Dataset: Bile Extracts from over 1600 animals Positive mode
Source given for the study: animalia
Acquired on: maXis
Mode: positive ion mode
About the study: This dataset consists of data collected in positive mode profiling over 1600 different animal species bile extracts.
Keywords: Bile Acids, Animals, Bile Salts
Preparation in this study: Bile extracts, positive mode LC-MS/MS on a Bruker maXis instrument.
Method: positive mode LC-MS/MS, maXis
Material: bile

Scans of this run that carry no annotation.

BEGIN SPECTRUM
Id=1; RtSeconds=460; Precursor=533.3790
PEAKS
127.036 : 1
137.046 : 1
171.062 : 2
184.075 : 2
188.065 : 1
199.094 : 2
407.243 : 1
463.303 : 2
507.285 : 1
533.381 : 100
END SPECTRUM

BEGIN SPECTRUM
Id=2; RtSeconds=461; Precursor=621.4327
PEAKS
182.130 : 3
331.953 : 2
393.966 : 3
415.973 : 3
455.994 : 4
475.997 : 5
477.984 : 8
540.001 : 16
558.014 : 5
621.433 : 100
END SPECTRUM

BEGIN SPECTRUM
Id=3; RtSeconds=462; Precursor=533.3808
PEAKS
137.044 : 2
433.203 : 3
435.257 : 9
447.216 : 8
448.221 : 3
461.229 : 3
506.227 : 5
507.272 : 19
508.280 : 6
533.380 : 100
END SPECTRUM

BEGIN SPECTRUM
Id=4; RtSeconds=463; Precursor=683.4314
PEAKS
184.074 : 2
301.139 : 2
323.086 : 2
373.256 : 3
401.285 : 3
679.475 : 2
680.390 : 2
680.476 : 14
681.430 : 9
683.433 : 100
END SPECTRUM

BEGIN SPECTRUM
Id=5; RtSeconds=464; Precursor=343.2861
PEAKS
125.000 : 9
139.071 : 3
184.074 : 100
185.075 : 13
256.267 : 4
264.203 : 3
264.271 : 45
265.268 : 14
301.139 : 9
END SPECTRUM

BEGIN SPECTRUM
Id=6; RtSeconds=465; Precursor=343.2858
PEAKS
111.045 : 7
184.073 : 100
256.259 : 5
264.224 : 5
264.269 : 57
265.267 : 10
284.292 : 5
301.141 : 13
302.122 : 6
341.297 : 4
END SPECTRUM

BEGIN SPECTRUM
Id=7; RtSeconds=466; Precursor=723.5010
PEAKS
146.980 : 10
184.072 : 14
301.139 : 4
542.486 : 17
543.492 : 6
544.504 : 7
666.483 : 16
667.497 : 3
668.490 : 7
723.500 : 100
END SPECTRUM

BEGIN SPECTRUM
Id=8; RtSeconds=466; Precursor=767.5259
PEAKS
149.022 : 8
184.074 : 11
291.233 : 3
373.257 : 2
417.019 : 2
489.086 : 4
491.071 : 2
764.571 : 2
765.516 : 2
767.528 : 100
END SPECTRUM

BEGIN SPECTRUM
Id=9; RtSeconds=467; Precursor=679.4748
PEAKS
133.087 : 3
171.057 : 1
184.075 : 3
247.204 : 3
291.234 : 2
329.229 : 2
357.262 : 2
676.473 : 1
677.429 : 2
679.474 : 100
END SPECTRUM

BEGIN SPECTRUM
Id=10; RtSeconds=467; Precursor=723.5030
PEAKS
146.979 : 8
184.072 : 10
301.140 : 5
542.490 : 20
543.498 : 6
544.505 : 8
666.485 : 15
667.480 : 4
668.501 : 7
723.500 : 100
END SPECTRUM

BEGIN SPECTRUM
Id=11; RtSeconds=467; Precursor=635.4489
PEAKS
133.083 : 2
177.115 : 2
184.075 : 2
199.087 : 2
247.204 : 3
264.272 : 2
291.229 : 2
463.304 : 1
633.432 : 2
635.448 : 100
END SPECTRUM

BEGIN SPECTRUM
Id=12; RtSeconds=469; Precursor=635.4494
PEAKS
184.070 : 2
199.090 : 1
247.206 : 2
285.201 : 1
291.230 : 2
491.336 : 1
632.486 : 1
632.529 : 1
633.554 : 1
635.447 : 100
END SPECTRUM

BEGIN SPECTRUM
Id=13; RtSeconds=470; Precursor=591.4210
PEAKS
155.065 : 2
247.209 : 1
291.231 : 1
530.434 : 1
558.461 : 2
559.478 : 1
560.474 : 3
561.485 : 2
589.445 : 1
591.421 : 100
END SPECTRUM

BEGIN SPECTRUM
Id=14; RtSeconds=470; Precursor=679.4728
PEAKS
149.027 : 1
184.067 : 2
185.079 : 1
243.116 : 1
247.207 : 2
291.234 : 3
676.429 : 1
677.416 : 1
677.473 : 2
679.474 : 100
END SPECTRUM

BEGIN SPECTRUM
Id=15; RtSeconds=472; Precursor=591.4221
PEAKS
127.039 : 2
171.062 : 2
243.119 : 2
247.204 : 2
291.232 : 2
530.431 : 3
560.475 : 4
561.474 : 2
589.384 : 2
591.421 : 100
END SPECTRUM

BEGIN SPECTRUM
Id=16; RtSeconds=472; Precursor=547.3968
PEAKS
127.039 : 1
171.062 : 2
184.074 : 2
199.098 : 2
215.082 : 2
247.203 : 1
421.252 : 1
514.466 : 2
545.416 : 1
547.393 : 100
END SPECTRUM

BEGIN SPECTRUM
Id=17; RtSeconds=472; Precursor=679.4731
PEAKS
149.022 : 30
172.954 : 4
174.951 : 3
184.075 : 5
245.008 : 3
247.208 : 3
291.230 : 5
677.456 : 4
677.490 : 3
679.474 : 100
END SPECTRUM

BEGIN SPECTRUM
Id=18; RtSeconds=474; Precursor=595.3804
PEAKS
127.038 : 1
184.066 : 1
560.473 : 3
592.357 : 2
592.422 : 13
592.496 : 1
593.280 : 1
593.429 : 6
593.512 : 2
595.379 : 100
END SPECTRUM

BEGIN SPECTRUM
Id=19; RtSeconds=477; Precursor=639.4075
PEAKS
381.153 : 5
463.304 : 4
469.353 : 3
477.313 : 5
491.334 : 8
492.338 : 3
636.450 : 5
637.264 : 3
637.391 : 49
639.407 : 100
END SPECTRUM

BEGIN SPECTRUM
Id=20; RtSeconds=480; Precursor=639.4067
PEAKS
361.308 : 1
381.152 : 1
463.305 : 3
477.317 : 2
491.339 : 3
505.351 : 2
636.446 : 3
637.283 : 2
637.393 : 22
639.407 : 100
END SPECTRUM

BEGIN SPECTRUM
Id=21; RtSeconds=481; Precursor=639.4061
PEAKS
183.050 : 1
185.080 : 1
477.316 : 2
491.331 : 2
505.350 : 1
553.298 : 1
636.452 : 3
636.544 : 1
637.392 : 14
639.406 : 100
END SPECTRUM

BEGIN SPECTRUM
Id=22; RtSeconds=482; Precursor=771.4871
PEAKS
149.024 : 4
184.073 : 33
203.069 : 4
575.248 : 3
576.266 : 4
577.267 : 4
768.216 : 11
769.219 : 9
769.478 : 5
771.482 : 100
END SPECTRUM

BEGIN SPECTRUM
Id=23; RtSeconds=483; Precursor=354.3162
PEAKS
111.118 : 3
117.073 : 4
125.000 : 14
131.086 : 4
184.072 : 100
185.072 : 5
264.266 : 31
265.268 : 6
266.283 : 3
END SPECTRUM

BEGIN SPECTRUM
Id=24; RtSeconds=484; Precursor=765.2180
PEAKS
149.022 : 49
184.074 : 42
203.069 : 17
245.014 : 17
489.083 : 21
491.078 : 14
521.204 : 24
575.259 : 38
576.261 : 17
765.219 : 100
END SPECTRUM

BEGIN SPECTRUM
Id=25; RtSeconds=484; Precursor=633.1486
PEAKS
149.022 : 5
223.063 : 3
225.050 : 3
285.008 : 2
300.059 : 2
301.058 : 3
355.068 : 2
356.070 : 2
357.067 : 5
633.148 : 100
END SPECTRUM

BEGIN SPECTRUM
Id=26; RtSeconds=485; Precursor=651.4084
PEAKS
184.066 : 5
211.090 : 5
377.296 : 5
395.171 : 9
463.302 : 6
477.300 : 5
505.349 : 12
649.326 : 7
649.462 : 100
651.408 : 53
END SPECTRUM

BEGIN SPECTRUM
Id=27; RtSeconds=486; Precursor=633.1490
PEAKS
149.023 : 4
223.061 : 4
225.046 : 5
285.009 : 2
287.009 : 2
299.066 : 3
301.058 : 3
356.071 : 3
357.061 : 6
633.149 : 100
END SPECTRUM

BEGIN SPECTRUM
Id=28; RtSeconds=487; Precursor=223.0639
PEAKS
105.033 : 100
169.035 : 5
176.057 : 4
177.073 : 5
178.079 : 18
179.078 : 10
204.081 : 31
205.086 : 9
207.035 : 5
209.028 : 5
END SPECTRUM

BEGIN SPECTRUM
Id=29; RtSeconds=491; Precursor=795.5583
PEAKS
184.073 : 8
413.263 : 3
760.581 : 1
761.574 : 1
792.560 : 1
792.611 : 1
793.439 : 3
793.525 : 1
793.614 : 1
795.559 : 100
END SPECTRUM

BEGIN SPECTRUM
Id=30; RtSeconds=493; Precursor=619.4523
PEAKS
127.036 : 1
155.068 : 1
171.058 : 1
243.121 : 1
475.991 : 1
477.987 : 1
540.003 : 2
558.008 : 1
617.450 : 1
619.453 : 100
END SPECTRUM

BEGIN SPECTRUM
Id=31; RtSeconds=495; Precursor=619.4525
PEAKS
127.037 : 1
155.067 : 1
171.061 : 1
232.091 : 1
243.121 : 1
259.119 : 1
477.992 : 1
540.005 : 2
619.452 : 100
END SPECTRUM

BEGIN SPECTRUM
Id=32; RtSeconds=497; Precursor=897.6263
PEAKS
897.626 : 100
END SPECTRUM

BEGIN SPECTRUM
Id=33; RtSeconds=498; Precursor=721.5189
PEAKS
184.074 : 2
719.507 : 2
721.520 : 100
END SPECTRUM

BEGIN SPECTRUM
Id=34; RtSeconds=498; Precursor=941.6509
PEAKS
941.261 : 1
941.653 : 100
END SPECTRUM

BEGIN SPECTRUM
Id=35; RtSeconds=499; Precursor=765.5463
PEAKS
763.530 : 1
765.548 : 100
END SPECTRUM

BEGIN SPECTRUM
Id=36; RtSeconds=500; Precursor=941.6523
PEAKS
941.653 : 100
END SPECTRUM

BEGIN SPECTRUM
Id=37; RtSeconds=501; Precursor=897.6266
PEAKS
897.293 : 1
897.627 : 100
END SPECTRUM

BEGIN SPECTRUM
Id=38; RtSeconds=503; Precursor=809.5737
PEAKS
184.073 : 1
809.575 : 100
END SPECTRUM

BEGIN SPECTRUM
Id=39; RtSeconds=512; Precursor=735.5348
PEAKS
184.073 : 1
597.494 : 1
733.475 : 1
733.529 : 1
735.536 : 100
END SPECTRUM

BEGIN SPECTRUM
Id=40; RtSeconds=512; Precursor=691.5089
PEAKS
689.439 : 1
691.509 : 100
END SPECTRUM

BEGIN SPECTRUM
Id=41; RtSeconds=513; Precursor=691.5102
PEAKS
689.445 : 1
689.499 : 1
691.510 : 100
END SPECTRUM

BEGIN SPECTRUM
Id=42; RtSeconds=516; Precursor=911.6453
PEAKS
259.169 : 4
441.290 : 2
853.575 : 1
908.391 : 1
908.513 : 2
908.583 : 1
908.642 : 1
909.555 : 2
909.645 : 3
911.645 : 100
END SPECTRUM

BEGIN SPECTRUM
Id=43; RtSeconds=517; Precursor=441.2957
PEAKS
116.106 : 4
135.110 : 5
152.077 : 5
225.038 : 4
228.145 : 4
287.125 : 6
324.348 : 6
439.327 : 7
439.367 : 15
441.302 : 100
END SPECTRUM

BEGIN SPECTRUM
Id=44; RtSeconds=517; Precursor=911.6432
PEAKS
259.176 : 2
291.228 : 2
361.261 : 2
491.319 : 2
491.377 : 2
907.588 : 2
908.559 : 2
909.526 : 2
909.617 : 8
911.648 : 100
END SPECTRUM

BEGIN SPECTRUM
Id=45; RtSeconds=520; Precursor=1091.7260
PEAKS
239.097 : 1
355.077 : 1
418.998 : 1
545.405 : 1
1087.688 : 1
1087.721 : 2
1088.687 : 1
1088.756 : 2
1089.706 : 4
1091.723 : 100
END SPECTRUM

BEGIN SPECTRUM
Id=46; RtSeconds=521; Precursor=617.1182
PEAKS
223.065 : 3
224.064 : 2
225.056 : 3
227.041 : 3
299.061 : 5
300.063 : 4
301.060 : 7
357.057 : 2
615.456 : 4
617.118 : 100
END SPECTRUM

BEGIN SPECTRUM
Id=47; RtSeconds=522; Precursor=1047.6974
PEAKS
855.418 : 2
1043.719 : 3
1044.587 : 1
1044.643 : 1
1044.701 : 2
1045.395 : 2
1045.651 : 2
1045.701 : 2
1045.745 : 2
1047.699 : 100
END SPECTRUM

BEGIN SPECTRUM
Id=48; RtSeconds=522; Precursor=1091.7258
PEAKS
237.069 : 2
239.100 : 3
469.314 : 2
1087.749 : 3
1088.581 : 2
1088.674 : 3
1089.523 : 2
1089.593 : 2
1089.713 : 9
1091.725 : 100
END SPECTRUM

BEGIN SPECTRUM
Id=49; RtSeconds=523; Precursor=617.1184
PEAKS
223.064 : 3
225.047 : 3
227.036 : 2
299.063 : 7
300.063 : 2
301.054 : 4
356.071 : 2
357.067 : 4
615.467 : 2
617.118 : 100
END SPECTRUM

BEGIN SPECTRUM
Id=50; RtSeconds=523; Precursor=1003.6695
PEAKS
554.378 : 1
621.472 : 1
999.522 : 1
999.609 : 1
999.671 : 2
1000.627 : 2
1000.698 : 2
1001.247 : 1
1001.658 : 3
1003.671 : 100
END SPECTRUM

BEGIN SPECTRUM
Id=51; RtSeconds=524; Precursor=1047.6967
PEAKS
149.024 : 4
239.092 : 2
457.332 : 2
633.340 : 3
1043.719 : 3
1044.661 : 3
1044.717 : 3
1045.582 : 2
1045.672 : 7
1047.695 : 100
END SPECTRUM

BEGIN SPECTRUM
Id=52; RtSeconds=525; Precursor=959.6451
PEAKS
184.064 : 1
515.411 : 1
531.411 : 1
623.507 : 1
955.585 : 1
955.670 : 3
956.455 : 1
956.679 : 2
957.642 : 3
959.646 : 100
END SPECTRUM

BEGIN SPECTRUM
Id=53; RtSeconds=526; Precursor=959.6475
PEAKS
241.215 : 1
255.230 : 1
515.402 : 1
544.272 : 1
600.512 : 1
758.491 : 1
955.670 : 3
956.659 : 3
957.631 : 4
959.644 : 100
END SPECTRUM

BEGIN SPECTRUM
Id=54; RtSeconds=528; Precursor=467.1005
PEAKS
95.080 : 1
114.061 : 1
225.059 : 1
329.167 : 3
329.239 : 2
394.369 : 1
464.293 : 5
465.238 : 1
465.315 : 5
467.100 : 100
END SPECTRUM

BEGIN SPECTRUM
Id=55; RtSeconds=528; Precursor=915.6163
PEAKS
297.080 : 2
319.059 : 1
467.093 : 1
469.325 : 6
470.339 : 2
911.643 : 2
912.630 : 3
913.528 : 1
913.598 : 5
915.616 : 100
END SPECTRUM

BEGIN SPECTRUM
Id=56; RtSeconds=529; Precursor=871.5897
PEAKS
184.073 : 1
809.473 : 1
867.613 : 2
868.628 : 3
869.583 : 2
871.590 : 100
END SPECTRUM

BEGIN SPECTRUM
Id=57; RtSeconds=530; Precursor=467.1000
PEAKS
112.106 : 5
189.017 : 8
292.291 : 8
329.160 : 8
437.408 : 5
464.308 : 27
465.300 : 18
465.348 : 8
465.382 : 10
467.102 : 100
END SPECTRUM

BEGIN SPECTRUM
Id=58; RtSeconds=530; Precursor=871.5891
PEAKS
184.060 : 1
241.208 : 1
255.238 : 1
449.359 : 4
867.532 : 1
867.617 : 2
868.577 : 2
868.623 : 4
869.576 : 3
871.591 : 100
END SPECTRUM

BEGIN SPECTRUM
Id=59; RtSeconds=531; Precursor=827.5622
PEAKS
184.072 : 7
185.075 : 1
227.198 : 1
823.590 : 3
824.520 : 2
824.591 : 4
825.481 : 1
825.538 : 2
825.575 : 2
827.562 : 100
END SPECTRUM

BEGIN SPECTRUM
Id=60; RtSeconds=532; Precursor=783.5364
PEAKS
164.008 : 5
184.070 : 4
645.485 : 11
646.488 : 3
743.462 : 4
779.571 : 5
780.565 : 7
781.186 : 100
781.553 : 4
783.534 : 98
END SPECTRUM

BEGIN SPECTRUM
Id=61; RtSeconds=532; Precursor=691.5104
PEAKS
184.074 : 8
547.464 : 2
689.296 : 2
689.495 : 71
691.510 : 100
END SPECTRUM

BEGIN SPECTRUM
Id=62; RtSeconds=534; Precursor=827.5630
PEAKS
184.073 : 13
185.074 : 2
241.211 : 2
255.225 : 2
305.978 : 2
823.569 : 5
824.585 : 6
825.495 : 3
825.565 : 8
827.565 : 100
END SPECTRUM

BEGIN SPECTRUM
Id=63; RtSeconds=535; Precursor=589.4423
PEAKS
167.058 : 2
171.067 : 2
188.066 : 2
201.077 : 2
225.041 : 2
299.055 : 2
463.295 : 2
587.430 : 8
587.515 : 2
589.443 : 100
END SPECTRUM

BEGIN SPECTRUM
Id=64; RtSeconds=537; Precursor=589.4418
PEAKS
167.059 : 2
188.069 : 2
199.100 : 1
264.268 : 1
291.197 : 1
335.055 : 1
344.977 : 2
463.311 : 3
587.427 : 11
589.442 : 100
END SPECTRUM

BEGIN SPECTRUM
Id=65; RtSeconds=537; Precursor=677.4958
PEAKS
171.066 : 1
184.068 : 4
199.100 : 1
257.132 : 1
471.341 : 2
507.399 : 2
674.509 : 2
674.551 : 2
675.505 : 10
677.496 : 100
END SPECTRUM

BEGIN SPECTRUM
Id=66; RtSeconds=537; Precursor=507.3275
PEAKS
127.036 : 2
243.114 : 2
252.271 : 8
264.266 : 37
282.278 : 6
421.213 : 2
469.324 : 3
471.342 : 3
505.408 : 3
507.327 : 100
END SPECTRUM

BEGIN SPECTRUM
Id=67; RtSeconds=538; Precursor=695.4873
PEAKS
95.081 : 2
241.213 : 2
336.222 : 2
361.273 : 7
469.323 : 2
558.477 : 3
691.491 : 2
692.518 : 14
693.499 : 9
695.487 : 100
END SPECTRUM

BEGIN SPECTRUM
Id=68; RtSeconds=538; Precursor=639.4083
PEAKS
227.199 : 1
315.179 : 2
485.358 : 1
635.489 : 2
636.462 : 3
636.528 : 2
637.374 : 3
637.434 : 4
637.496 : 3
639.412 : 100
END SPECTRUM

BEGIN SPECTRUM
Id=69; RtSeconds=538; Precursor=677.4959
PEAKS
184.072 : 3
185.083 : 2
199.092 : 2
333.186 : 2
485.363 : 2
674.602 : 2
675.481 : 10
675.526 : 8
675.635 : 2
677.495 : 100
END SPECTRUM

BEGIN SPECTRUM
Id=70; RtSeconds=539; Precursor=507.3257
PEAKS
111.041 : 2
171.064 : 2
188.070 : 2
215.092 : 2
243.127 : 2
252.269 : 4
264.268 : 25
282.275 : 4
505.397 : 3
507.327 : 100
END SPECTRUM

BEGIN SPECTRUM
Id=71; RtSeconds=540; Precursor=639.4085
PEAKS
225.046 : 2
315.179 : 2
578.497 : 2
579.516 : 2
636.456 : 4
637.138 : 2
637.340 : 2
637.437 : 2
637.484 : 3
639.407 : 100
END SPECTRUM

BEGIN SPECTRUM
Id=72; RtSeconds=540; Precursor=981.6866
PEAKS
255.230 : 2
256.235 : 3
291.228 : 2
361.275 : 2
475.013 : 2
977.624 : 2
977.695 : 3
978.674 : 7
979.672 : 5
981.690 : 100
END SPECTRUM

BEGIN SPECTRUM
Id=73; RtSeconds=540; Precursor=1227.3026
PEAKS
355.067 : 9
356.073 : 6
357.064 : 6
359.025 : 8
371.100 : 9
372.101 : 7
373.098 : 8
1225.147 : 9
1225.308 : 79
1227.303 : 100
END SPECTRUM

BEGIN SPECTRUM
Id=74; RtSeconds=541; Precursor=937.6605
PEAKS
255.230 : 3
256.239 : 2
326.061 : 1
933.203 : 2
934.184 : 3
934.661 : 2
934.761 : 1
935.200 : 2
935.629 : 4
937.658 : 100
END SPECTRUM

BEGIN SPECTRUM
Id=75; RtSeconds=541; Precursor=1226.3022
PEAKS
299.060 : 10
355.070 : 14
356.069 : 13
357.068 : 10
371.101 : 15
372.099 : 8
373.091 : 8
429.088 : 9
431.087 : 7
1226.307 : 100
END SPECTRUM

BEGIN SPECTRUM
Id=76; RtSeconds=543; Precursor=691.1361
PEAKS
223.064 : 4
225.044 : 3
299.063 : 3
300.062 : 2
301.055 : 2
355.066 : 2
356.074 : 2
357.061 : 2
689.500 : 4
691.137 : 100
END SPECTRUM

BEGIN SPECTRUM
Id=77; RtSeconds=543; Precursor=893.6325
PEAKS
255.230 : 4
256.224 : 1
297.086 : 3
858.689 : 1
890.583 : 1
890.641 : 2
890.708 : 3
891.618 : 3
891.719 : 1
893.631 : 100
END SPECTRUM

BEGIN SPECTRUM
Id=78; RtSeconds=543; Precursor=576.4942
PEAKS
142.938 : 3
168.109 : 3
287.201 : 3
301.141 : 11
313.217 : 3
349.169 : 3
573.439 : 4
574.420 : 4
574.533 : 3
576.495 : 100
END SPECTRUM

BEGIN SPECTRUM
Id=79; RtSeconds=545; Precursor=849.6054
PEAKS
255.231 : 3
256.225 : 1
623.500 : 3
624.510 : 2
845.604 : 1
846.612 : 2
846.651 : 2
847.585 : 2
847.618 : 3
849.606 : 100
END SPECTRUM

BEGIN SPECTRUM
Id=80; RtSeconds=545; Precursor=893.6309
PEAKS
249.060 : 2
256.239 : 2
297.082 : 7
889.615 : 4
890.641 : 4
890.736 : 4
891.599 : 3
891.647 : 4
891.713 : 2
893.631 : 100
END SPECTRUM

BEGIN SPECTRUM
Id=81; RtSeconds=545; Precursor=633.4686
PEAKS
155.060 : 2
172.959 : 2
225.040 : 3
576.494 : 2
600.512 : 4
630.431 : 2
630.471 : 3
631.449 : 7
631.530 : 3
633.466 : 100
END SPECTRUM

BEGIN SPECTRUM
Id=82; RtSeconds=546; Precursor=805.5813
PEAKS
184.072 : 3
255.203 : 1
255.230 : 2
256.232 : 2
339.225 : 1
623.512 : 1
801.561 : 1
802.588 : 1
803.567 : 2
805.579 : 100
END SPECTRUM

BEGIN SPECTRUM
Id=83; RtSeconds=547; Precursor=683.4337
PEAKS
223.064 : 15
225.044 : 12
245.075 : 7
299.064 : 22
355.066 : 21
546.490 : 10
547.484 : 9
680.467 : 7
680.509 : 5
683.433 : 100
END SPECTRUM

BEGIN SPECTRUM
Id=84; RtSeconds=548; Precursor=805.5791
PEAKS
184.069 : 4
255.224 : 1
623.509 : 2
801.574 : 1
802.535 : 1
802.570 : 1
802.617 : 2
803.529 : 1
803.577 : 2
805.580 : 100
END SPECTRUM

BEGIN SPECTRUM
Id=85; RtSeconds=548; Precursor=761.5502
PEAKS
121.100 : 1
184.075 : 2
255.234 : 1
337.271 : 5
339.287 : 3
621.495 : 2
623.503 : 14
624.503 : 4
759.527 : 2
761.554 : 100
END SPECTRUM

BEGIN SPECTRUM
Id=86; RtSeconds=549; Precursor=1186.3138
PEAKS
167.055 : 34
225.042 : 40
239.094 : 100
299.060 : 93
300.061 : 21
355.067 : 79
356.069 : 28
359.026 : 46
429.087 : 56
430.089 : 22
END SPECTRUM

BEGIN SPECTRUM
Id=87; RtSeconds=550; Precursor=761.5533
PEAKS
109.107 : 5
119.087 : 4
203.175 : 6
337.269 : 7
339.288 : 9
621.466 : 6
623.395 : 5
623.505 : 25
624.514 : 8
761.554 : 100
END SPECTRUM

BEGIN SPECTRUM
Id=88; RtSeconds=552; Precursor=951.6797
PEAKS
167.058 : 9
239.096 : 9
299.064 : 5
355.061 : 5
534.963 : 4
670.957 : 4
947.584 : 5
948.644 : 4
949.655 : 6
951.670 : 100
END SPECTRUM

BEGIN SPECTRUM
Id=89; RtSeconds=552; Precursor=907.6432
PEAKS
249.056 : 1
291.244 : 1
903.649 : 4
904.603 : 5
904.723 : 2
905.094 : 2
905.561 : 4
905.625 : 4
905.767 : 2
907.646 : 100
END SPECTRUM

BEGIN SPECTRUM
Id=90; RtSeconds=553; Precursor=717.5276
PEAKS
184.078 : 2
255.227 : 1
429.083 : 1
497.281 : 5
498.284 : 1
573.474 : 2
714.559 : 4
715.484 : 1
715.559 : 2
717.525 : 100
END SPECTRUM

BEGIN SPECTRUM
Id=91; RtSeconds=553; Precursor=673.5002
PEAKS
299.063 : 1
300.067 : 1
357.057 : 1
629.364 : 1
630.379 : 2
670.533 : 1
671.166 : 5
671.434 : 1
671.468 : 1
673.500 : 100
END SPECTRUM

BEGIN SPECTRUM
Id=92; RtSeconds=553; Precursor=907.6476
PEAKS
176.010 : 2
269.256 : 2
270.257 : 2
903.548 : 2
903.638 : 2
904.593 : 3
904.677 : 1
905.535 : 2
905.642 : 4
907.646 : 100
END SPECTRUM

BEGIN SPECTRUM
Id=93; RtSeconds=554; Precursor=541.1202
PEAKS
167.057 : 1
169.055 : 1
299.061 : 1
300.065 : 1
301.060 : 2
302.060 : 1
541.120 : 100
END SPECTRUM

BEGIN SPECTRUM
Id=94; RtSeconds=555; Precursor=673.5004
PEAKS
225.043 : 1
293.217 : 1
629.383 : 1
630.380 : 1
670.538 : 2
671.093 : 1
671.158 : 1
671.202 : 1
671.543 : 2
673.501 : 100
END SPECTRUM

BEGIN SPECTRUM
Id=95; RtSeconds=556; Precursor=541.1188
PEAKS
167.055 : 1
264.270 : 1
299.056 : 1
300.058 : 1
301.054 : 1
302.062 : 1
541.119 : 100
END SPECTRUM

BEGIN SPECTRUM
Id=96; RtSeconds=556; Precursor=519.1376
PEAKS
167.056 : 51
225.041 : 17
239.093 : 13
281.050 : 10
283.032 : 12
299.061 : 100
300.061 : 22
301.060 : 14
344.974 : 27
359.031 : 9
END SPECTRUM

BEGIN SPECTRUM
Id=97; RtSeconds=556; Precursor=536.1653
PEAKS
167.055 : 42
225.045 : 11
239.095 : 12
264.268 : 19
281.051 : 10
299.060 : 100
300.061 : 28
344.976 : 19
359.030 : 9
415.028 : 8
END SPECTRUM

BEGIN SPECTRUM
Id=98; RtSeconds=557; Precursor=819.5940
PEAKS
167.059 : 3
239.093 : 4
299.063 : 4
301.066 : 2
355.067 : 3
357.067 : 2
815.519 : 3
816.512 : 4
817.575 : 3
819.594 : 100
END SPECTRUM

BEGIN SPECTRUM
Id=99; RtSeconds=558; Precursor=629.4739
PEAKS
223.065 : 2
225.046 : 2
503.332 : 3
560.497 : 22
561.497 : 9
626.476 : 2
626.519 : 2
627.410 : 2
627.463 : 2
629.474 : 100
END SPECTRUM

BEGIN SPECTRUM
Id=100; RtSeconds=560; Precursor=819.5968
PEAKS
167.056 : 3
355.071 : 3
815.524 : 4
815.596 : 4
816.522 : 7
816.584 : 5
816.630 : 6
817.536 : 3
817.630 : 5
819.596 : 100
END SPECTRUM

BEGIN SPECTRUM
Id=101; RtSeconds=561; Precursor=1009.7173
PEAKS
239.099 : 1
283.265 : 2
284.262 : 2
1005.687 : 1
1005.751 : 1
1006.224 : 2
1006.687 : 1
1007.225 : 2
1007.706 : 5
1009.718 : 100
END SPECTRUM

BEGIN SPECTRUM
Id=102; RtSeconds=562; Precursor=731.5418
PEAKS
184.076 : 1
560.497 : 2
727.465 : 2
728.463 : 6
728.573 : 1
729.166 : 1
729.336 : 1
729.471 : 4
729.525 : 2
731.542 : 100
END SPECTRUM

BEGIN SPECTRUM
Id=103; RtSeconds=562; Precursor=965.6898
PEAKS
239.091 : 1
283.261 : 2
284.269 : 1
299.059 : 1
961.708 : 1
962.584 : 1
962.654 : 1
962.695 : 1
963.675 : 6
965.689 : 100
END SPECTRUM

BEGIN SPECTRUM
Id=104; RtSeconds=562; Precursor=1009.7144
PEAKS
225.039 : 1
283.264 : 3
284.267 : 1
1005.206 : 1
1005.740 : 1
1006.221 : 4
1006.718 : 2
1007.228 : 4
1007.697 : 6
1009.713 : 100
END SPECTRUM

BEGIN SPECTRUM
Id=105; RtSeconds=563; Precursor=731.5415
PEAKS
271.149 : 1
560.498 : 3
561.504 : 1
727.468 : 1
728.460 : 6
728.559 : 2
729.382 : 1
729.472 : 4
729.566 : 2
731.539 : 100
END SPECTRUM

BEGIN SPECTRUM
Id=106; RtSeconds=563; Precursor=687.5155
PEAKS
560.502 : 3
683.403 : 1
683.441 : 1
684.375 : 2
684.440 : 10
684.548 : 2
685.160 : 3
685.435 : 5
685.509 : 2
687.514 : 100
END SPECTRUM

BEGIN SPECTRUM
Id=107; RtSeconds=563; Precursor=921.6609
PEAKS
283.259 : 1
284.266 : 1
285.273 : 1
917.613 : 1
917.667 : 1
917.735 : 1
918.692 : 1
919.554 : 1
919.649 : 5
921.662 : 100
END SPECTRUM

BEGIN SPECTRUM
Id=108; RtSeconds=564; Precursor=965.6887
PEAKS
239.095 : 1
283.263 : 3
284.267 : 1
299.066 : 1
355.071 : 1
961.665 : 1
961.721 : 1
962.744 : 1
963.674 : 4
965.690 : 100
END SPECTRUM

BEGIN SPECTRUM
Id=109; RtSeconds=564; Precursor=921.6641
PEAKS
283.262 : 2
284.265 : 1
918.678 : 1
918.744 : 1
919.647 : 5
921.663 : 100
END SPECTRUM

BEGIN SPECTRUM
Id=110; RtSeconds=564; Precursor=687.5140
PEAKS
337.241 : 1
560.501 : 1
561.380 : 1
684.162 : 1
684.427 : 6
684.554 : 2
685.156 : 2
685.340 : 1
685.432 : 4
687.518 : 100
END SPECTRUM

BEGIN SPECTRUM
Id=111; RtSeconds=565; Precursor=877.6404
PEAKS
158.120 : 1
283.261 : 1
284.270 : 1
623.490 : 1
873.688 : 1
874.599 : 1
874.672 : 1
875.527 : 2
875.606 : 5
877.634 : 100
END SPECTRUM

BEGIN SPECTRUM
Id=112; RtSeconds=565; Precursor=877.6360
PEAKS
167.053 : 1
283.263 : 1
284.268 : 1
623.509 : 1
873.651 : 1
874.660 : 1
875.628 : 5
877.636 : 100
END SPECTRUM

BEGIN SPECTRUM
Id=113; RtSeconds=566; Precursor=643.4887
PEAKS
155.104 : 1
517.357 : 1
560.493 : 2
639.414 : 1
640.406 : 15
640.525 : 2
641.324 : 1
641.415 : 7
641.510 : 5
643.489 : 100
END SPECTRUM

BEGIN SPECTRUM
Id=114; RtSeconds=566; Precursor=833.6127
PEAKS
226.949 : 1
283.260 : 2
551.505 : 1
577.367 : 1
800.608 : 1
801.608 : 1
830.633 : 1
831.481 : 2
831.594 : 7
833.609 : 100
END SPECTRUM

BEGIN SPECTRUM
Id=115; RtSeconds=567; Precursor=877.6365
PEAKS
283.264 : 1
284.262 : 1
874.669 : 1
875.621 : 3
877.636 : 100
END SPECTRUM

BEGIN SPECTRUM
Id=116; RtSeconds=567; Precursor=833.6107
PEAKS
158.963 : 1
283.261 : 1
284.265 : 1
801.616 : 1
829.649 : 1
830.615 : 1
831.601 : 5
833.610 : 100
END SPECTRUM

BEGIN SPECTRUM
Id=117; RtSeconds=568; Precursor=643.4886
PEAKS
239.228 : 1
439.383 : 1
517.361 : 1
560.498 : 4
639.404 : 1
640.405 : 10
640.511 : 2
641.416 : 5
641.533 : 2
643.491 : 100
END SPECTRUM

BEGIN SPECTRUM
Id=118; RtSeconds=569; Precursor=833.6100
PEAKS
226.953 : 1
283.257 : 1
284.270 : 1
831.595 : 3
833.610 : 100
END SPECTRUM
